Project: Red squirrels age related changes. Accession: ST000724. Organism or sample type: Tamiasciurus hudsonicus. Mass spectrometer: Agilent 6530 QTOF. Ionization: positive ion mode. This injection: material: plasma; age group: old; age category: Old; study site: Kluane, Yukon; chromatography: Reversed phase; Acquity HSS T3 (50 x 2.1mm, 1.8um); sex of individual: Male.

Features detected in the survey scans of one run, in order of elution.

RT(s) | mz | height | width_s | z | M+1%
1382 | 758.521 | 5.2e3 | 3 | - | -
1382 | 511.356 | 4.5e3 | 4 | - | -
1382 | 780.019 | 3.8e3 | 3 | - | -
1382 | 470.627 | 1.6e4 | 3 | 3 | 76
1382 | 499.979 | 1.6e4 | 2 | 3 | 74
1382 | 760.489 | 1.5e4 | 5 | 2 | 81
1382 | 713.981 | 1.5e4 | 3 | 2 | 85
1382 | 485.637 | 1.4e4 | 3 | 3 | 47
1382 | 578.417 | 1.3e4 | 4 | - | -
1382 | 483.647 | 1.1e4 | 3 | 3 | 67
1382 | 735.993 | 1.0e4 | 3 | 2 | 85
1382 | 468.972 | 1.0e4 | 3 | - | -
1382 | 514.653 | 9.8e3 | 3 | 3 | 99
1382 | 498.659 | 6.4e3 | 3 | 3 | 56
1382 | 407.314 | 6.0e3 | 3 | - | -
1382 | 469.640 | 3.3e3 | 2 | - | -
1383 | 455.952 | 1.4e4 | 3 | 3 | 82
1383 | 441.282 | 1.2e4 | 2 | - | -
1383 | 441.610 | 1.1e4 | 3 | - | -
1383 | 661.443 | 6.6e3 | 3 | - | -
1383 | 454.631 | 6.6e3 | 3 | - | -
1383 | 461.326 | 5.4e3 | 4 | - | -
1383 | 453.945 | 4.6e3 | 3 | - | -
1383 | 683.456 | 4.6e3 | 4 | 2 | 74
1383 | 681.423 | 4.4e3 | 4 | - | -
1383 | 441.944 | 4.3e3 | 3 | - | -
1383 | 667.474 | 4.0e3 | 4 | 2 | 76
1383 | 689.499 | 3.5e3 | 4 | - | -
1383 | 701.423 | 3.3e3 | 2 | - | -
1383 | 645.964 | 3.3e3 | 3 | - | -
1383 | 409.238 | 1.5e4 | 5 | - | -
1383 | 309.212 | 8.5e3 | 3 | - | -
1383 | 639.429 | 7.7e3 | 3 | 2 | 78
1383 | 426.602 | 7.6e3 | 4 | 3 | 75
1383 | 439.617 | 7.3e3 | 3 | 3 | 73
1383 | 411.235 | 7.1e3 | 3 | - | -
1383 | 659.408 | 6.6e3 | 2 | 1 | 38
1383 | 350.239 | 6.5e3 | 3 | - | -
1383 | 410.247 | 6.4e3 | 2 | - | -
1383 | 424.595 | 5.6e3 | 3 | - | -
